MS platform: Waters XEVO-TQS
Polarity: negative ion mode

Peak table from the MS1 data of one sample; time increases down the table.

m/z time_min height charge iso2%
377.582 8.12 8.0e6 - -
278.913 8.12 7.7e6 - -
137.075 8.12 7.5e6 - -
699.103 8.12 7.5e6 - -
377.518 8.12 7.4e6 - -
235.179 8.12 6.9e6 - -
377.646 8.12 6.8e6 - -
276.608 8.12 6.7e6 - -
276.736 8.12 6.7e6 - -
253.300 8.12 6.6e6 - -
322.646 8.12 6.5e6 - -
278.529 8.12 6.4e6 - -
134.322 8.12 6.3e6 - -
276.352 8.12 6.2e6 - -
136.435 8.12 6.1e6 - -
276.864 8.12 6.1e6 - -
235.243 8.12 5.9e6 - -
132.337 8.12 5.7e6 - -
377.710 8.12 5.5e6 - -
236.587 8.12 4.9e6 - -
258.167 8.12 4.8e6 - -
276.288 8.12 4.8e6 - -
212.831 8.16 6.4e6 - -
226.342 8.16 5.3e6 - -
276.672 8.16 5.1e6 - -
347.553 8.16 4.2e6 - -
276.928 8.19 6.0e6 - -
278.401 8.19 5.3e6 - -
278.465 8.19 5.1e6 - -
237.036 8.19 4.6e6 - -
324.438 8.22 5.0e6 - -
182.542 8.26 5.8e6 - -
212.575 8.26 4.6e6 - -
182.798 8.29 7.0e6 - -
182.926 8.29 6.1e6 - -
213.215 8.29 5.4e6 - -
179.404 8.33 8.0e6 - -
213.023 8.33 7.1e6 - -
182.862 8.33 6.7e6 - -
182.606 8.33 6.5e6 - -
181.389 8.33 5.4e6 - -
316.563 8.33 5.0e6 - -
212.767 8.36 6.8e6 - -
157.376 8.39 1.0e7 - -
155.326 8.39 8.4e6 - -
213.087 8.39 6.3e6 - -
182.734 8.39 5.8e6 - -
181.325 8.43 1.0e7 - -
395.637 8.43 6.6e6 - -
461.776 8.50 8.9e6 - -
253.620 8.50 8.9e6 - -
224.357 8.53 1.0e7 - -
225.125 8.53 1.0e7 - -
226.598 8.53 1.0e7 - -
227.110 8.53 9.1e6 - -
226.534 8.53 8.9e6 - -
136.563 8.53 8.7e6 - -
226.726 8.53 8.7e6 - -
147.258 8.53 8.0e6 - -
226.406 8.53 7.8e6 - -
226.918 8.53 7.7e6 - -
227.175 8.53 7.7e6 - -
392.820 8.53 7.3e6 - -
316.819 8.53 6.9e6 - -
226.982 8.56 9.7e6 - -
312.849 8.56 8.8e6 - -
340.766 8.56 8.7e6 - -
225.189 8.56 8.2e6 - -
224.293 8.56 7.9e6 - -
491.035 8.56 7.8e6 - -
250.227 8.56 7.0e6 - -
392.948 8.60 8.7e6 - -
156.287 8.60 8.4e6 - -
158.272 8.60 8.1e6 - -
169.479 8.60 6.6e6 - -
248.306 8.60 6.2e6 - -
324.502 8.60 6.2e6 - -
316.435 8.63 8.0e6 - -
393.396 8.63 8.0e6 - -
212.703 8.63 6.7e6 - -
212.895 8.67 8.6e6 - -
298.058 8.70 9.8e6 - -
424.065 8.70 8.2e6 - -
213.151 8.70 7.5e6 - -
213.087 8.70 7.2e6 - -
378.798 8.70 6.5e6 - -
298.122 8.73 9.5e6 - -
393.268 8.73 9.4e6 - -
645.071 8.73 8.7e6 - -
423.937 8.73 7.1e6 - -
392.756 8.73 6.8e6 - -
491.675 8.73 6.5e6 - -
409.595 8.77 9.6e6 - -
297.994 8.77 9.5e6 - -
645.583 8.77 9.3e6 - -
423.809 8.77 9.2e6 - -
297.866 8.77 9.2e6 - -
491.611 8.77 8.3e6 - -
379.182 8.77 7.5e6 - -
423.873 8.77 7.2e6 - -
490.970 8.77 7.2e6 - -
224.357 8.77 5.7e6 - -
395.701 8.80 1.0e7 - -
298.186 8.80 9.9e6 - -
393.204 8.80 9.7e6 - -
182.926 8.80 7.5e6 - -
379.311 8.80 7.3e6 - -
182.862 8.80 6.8e6 - -
298.442 8.80 6.8e6 - -
227.046 8.80 6.6e6 - -
313.425 8.84 8.5e6 - -
708.386 8.84 7.6e6 - -
136.243 8.84 7.6e6 - -
182.734 8.84 6.5e6 - -
409.659 8.87 1.0e7 - -
645.647 8.87 9.9e6 - -
424.129 8.87 9.4e6 - -
424.257 8.87 9.2e6 - -
424.001 8.87 8.2e6 - -
248.306 8.87 8.2e6 - -
379.054 8.87 7.9e6 - -
424.449 8.87 7.4e6 - -
378.862 8.87 7.0e6 - -
136.307 8.87 6.3e6 - -
379.439 8.87 6.1e6 - -
393.525 8.87 6.0e6 - -
491.419 8.90 1.0e7 - -
393.140 8.90 1.0e7 - -
424.193 8.90 8.9e6 - -
340.830 8.90 8.8e6 - -
392.884 8.90 8.5e6 - -
379.118 8.90 8.3e6 - -
298.314 8.90 8.0e6 - -
645.007 8.90 7.9e6 - -
379.375 8.90 7.9e6 - -
423.745 8.90 7.5e6 - -
327.576 8.90 7.4e6 - -
126.829 8.90 6.0e6 - -
313.553 8.90 5.7e6 - -
147.065 8.94 1.0e7 - -
645.199 8.94 1.0e7 - -
146.745 8.94 1.0e7 - -
146.617 8.94 8.7e6 - -
396.534 8.94 8.4e6 - -
297.930 8.94 8.2e6 - -
212.959 8.94 7.9e6 - -
226.790 8.94 7.7e6 - -
424.385 8.94 7.4e6 - -
180.301 8.94 7.2e6 - -
692.893 8.94 7.0e6 - -
326.871 8.97 1.0e7 - -
312.913 8.97 1.0e7 - -
708.450 8.97 1.0e7 - -
393.332 8.97 1.0e7 - -
393.076 8.97 9.9e6 - -
393.012 8.97 9.6e6 - -
250.162 8.97 9.4e6 - -
491.163 8.97 8.9e6 - -
410.620 8.97 8.7e6 - -
341.342 8.97 7.8e6 - -
395.637 8.97 7.7e6 - -
708.322 8.97 7.7e6 - -
708.706 8.97 7.6e6 - -
340.894 8.97 7.5e6 - -
312.721 9.01 1.0e7 - -
395.829 9.01 1.0e7 - -
136.051 9.01 9.2e6 - -
135.923 9.01 9.1e6 - -
491.355 9.01 8.9e6 - -
341.022 9.01 8.8e6 - -
341.086 9.01 8.7e6 - -
341.278 9.01 7.5e6 - -
135.603 9.01 7.2e6 - -
646.095 9.01 6.6e6 - -
135.667 9.01 6.2e6 - -
182.798 9.01 5.9e6 - -
126.893 9.01 5.7e6 - -
645.519 9.04 9.6e6 - -
341.214 9.04 8.3e6 - -
340.958 9.04 7.9e6 - -
708.130 9.04 7.4e6 - -
692.829 9.04 6.8e6 - -
645.903 9.04 6.6e6 - -
327.448 9.07 1.0e7 - -
313.361 9.07 9.9e6 - -
136.115 9.07 9.4e6 - -
297.802 9.07 8.5e6 - -
393.460 9.07 8.1e6 - -
378.990 9.07 8.0e6 - -
135.731 9.07 7.7e6 - -
61.443 9.07 7.4e6 - -
646.351 9.07 6.6e6 - -
763.314 9.07 6.1e6 - -
182.990 9.07 5.9e6 - -
692.957 9.07 5.8e6 - -
692.445 9.11 1.0e7 - -
491.291 9.11 1.0e7 - -
298.250 9.11 9.9e6 - -
135.859 9.11 9.8e6 - -
313.297 9.11 9.8e6 - -
